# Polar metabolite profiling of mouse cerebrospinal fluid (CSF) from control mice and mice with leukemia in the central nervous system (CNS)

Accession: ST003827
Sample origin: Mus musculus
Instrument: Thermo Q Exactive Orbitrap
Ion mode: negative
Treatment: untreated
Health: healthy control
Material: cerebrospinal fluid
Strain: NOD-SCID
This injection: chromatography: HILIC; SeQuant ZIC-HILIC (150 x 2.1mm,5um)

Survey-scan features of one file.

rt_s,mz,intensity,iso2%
761,154.966,2.7e6,-
761,291.036,1.4e6,-
761,362.994,1.2e6,82
761,108.992,1.1e6,-
761,275.014,1.1e6,-
761,198.986,9.4e5,-
761,257.982,8.8e5,-
761,213.004,8.6e5,-
761,110.991,5.1e5,-
763,330.047,2.8e6,-
763,108.004,2.5e6,-
763,108.000,1.9e6,-
763,360.004,1.7e6,-
763,458.903,1.3e6,-
763,197.997,9.2e5,-
763,154.004,8.1e5,-
764,270.992,2.3e6,-
764,130.999,1.6e6,-
764,136.994,1.4e6,-
764,152.989,1.1e6,-
764,153.991,9.4e5,-
764,257.031,9.0e5,-
764,153.991,7.4e5,-
764,135.986,6.2e5,-
764,345.047,5.5e5,-
764,259.046,5.5e5,-
764,287.041,5.3e5,-
764,419.048,5.1e5,-
764,433.064,4.5e5,-
765,372.058,6.4e5,-
766,213.982,3.0e6,-
766,461.058,2.1e6,-
766,304.032,1.3e6,-
766,197.978,1.1e6,-
766,460.901,7.0e5,-
766,286.920,6.8e5,-
766,260.041,4.5e5,-
767,349.042,2.9e6,-
767,387.058,1.3e6,-
767,297.026,1.3e6,-
767,201.004,1.2e6,-
767,289.021,1.2e6,-
767,317.052,8.2e5,-
767,229.959,8.0e5,-
767,352.053,5.4e5,-
769,120.067,5.2e6,-
769,144.997,7.5e5,-
769,257.982,5.0e5,-
769,185.009,4.5e5,-
771,219.015,4.1e6,-
771,331.031,1.9e6,-
771,295.886,4.8e5,-
772,221.031,7.2e5,-
772,449.058,5.0e5,-
774,265.020,6.0e5,-
775,134.994,5.0e5,-
779,256.955,6.3e5,-
780,257.982,2.1e6,-
780,512.956,1.3e6,-
780,259.985,7.6e5,-
780,350.976,5.8e5,-
780,120.067,4.5e6,-
780,261.025,1.2e6,-
780,278.981,4.7e5,-
782,172.025,1.4e6,-
782,112.988,4.4e5,-
784,216.015,4.9e6,-
784,237.008,1.0e6,-
787,248.024,5.8e5,-
790,100.040,2.0e6,-
792,235.010,3.3e6,-
792,276.073,5.0e5,-
792,320.063,4.9e5,-
793,361.042,2.6e6,-
793,271.010,1.1e6,-
793,120.067,5.1e6,-
793,239.020,2.7e6,-
793,145.098,2.0e6,-
793,301.021,1.2e6,-
793,353.037,6.4e5,-
793,257.982,5.3e5,-
795,362.994,1.5e6,-
795,219.015,1.3e6,-
795,275.013,1.1e6,-
795,197.009,7.9e5,-
795,243.015,7.2e5,-
798,372.058,8.6e5,-
798,275.041,1.8e6,-
800,231.015,4.5e6,-
800,159.030,3.5e6,-
800,117.019,3.3e6,-
800,345.047,7.3e5,-
800,321.047,5.7e5,-
800,246.034,4.7e5,-
803,245.031,5.0e6,-
803,204.999,1.7e6,-
803,199.008,6.1e5,-
803,232.018,4.7e5,-
803,187.025,4.5e5,-
805,106.996,5.4e6,-
805,169.014,7.9e5,-
805,213.004,7.9e5,-
805,126.056,5.1e5,-
808,290.024,5.0e5,-
811,289.021,4.6e6,-
811,113.978,1.3e6,-
811,391.053,8.2e5,-
813,265.020,9.8e5,-
813,341.052,9.5e5,-
814,215.997,8.0e5,-
814,257.982,4.9e5,-
816,120.067,5.1e6,-
816,303.036,1.1e6,-
816,315.036,4.4e5,-
818,405.080,6.6e5,-
818,195.087,4.5e5,-
819,127.004,4.5e6,-
822,131.083,1.7e6,-
824,183.113,2.7e6,-
824,210.992,1.2e6,-
826,140.983,8.1e5,-
827,306.986,3.3e6,7
827,257.982,3.0e6,-
827,207.015,1.2e6,-
827,364.992,1.2e6,8
827,362.994,1.2e6,-
827,350.976,7.9e5,-
827,259.985,5.9e5,-
827,426.938,5.9e5,7
827,228.999,4.7e5,-
828,287.005,1.0e6,-
829,209.009,1.6e6,-
830,140.983,1.0e6,-
830,165.019,7.7e5,-
832,257.031,6.5e5,-
832,335.063,4.9e5,-
834,157.014,8.1e5,-
834,317.016,6.2e5,-
835,283.010,6.3e5,-
839,231.015,1.4e6,-
839,419.048,7.5e5,-
840,225.004,6.9e5,-
840,437.058,4.7e5,-
840,218.031,4.6e5,-
842,313.005,8.9e5,-
843,359.026,9.7e5,-
845,148.062,1.0e6,-
845,255.015,9.1e5,-
846,308.026,4.9e5,-
847,169.992,2.2e6,-
847,335.026,5.0e5,-
848,213.982,5.1e6,6
853,343.032,9.2e5,-
855,273.025,1.7e6,-
856,259.010,9.0e5,-
860,245.039,2.0e6,-
860,360.058,1.2e6,-
860,370.042,7.0e5,-
860,228.999,6.5e5,-
860,285.026,5.3e5,-
863,173.009,1.8e6,-
863,321.002,9.2e5,-
866,347.026,5.1e6,3
866,414.015,1.5e6,-
866,384.004,6.5e5,-
868,197.009,6.8e5,-
868,329.052,4.8e5,-
869,389.037,5.6e5,-
871,227.020,3.1e6,-
874,319.031,2.7e6,-
874,196.976,1.6e6,-
876,232.010,6.0e5,-
877,289.021,9.3e5,-
877,112.004,5.7e5,-
877,229.977,4.5e5,-
884,76.970,7.7e5,-
885,562.973,4.9e5,-
886,271.010,1.7e6,-
886,299.005,1.7e6,-
886,116.929,7.9e5,-
886,287.005,7.6e5,-
886,291.036,4.5e5,-
887,149.009,6.1e5,-
887,114.933,6.0e5,-
895,263.005,4.6e5,-
900,272.883,9.2e5,-
900,228.999,7.7e5,-
902,194.906,2.6e6,-
902,137.036,5.2e5,-
905,313.020,6.9e5,-
910,117.019,2.6e6,-
910,381.988,2.0e6,4
910,88.004,1.7e6,-
912,120.067,3.8e6,-
912,88.988,2.1e6,-
913,335.026,1.3e6,-
915,99.009,1.9e6,-
921,145.014,4.0e6,-
921,214.000,2.0e6,-
925,91.040,2.1e6,-
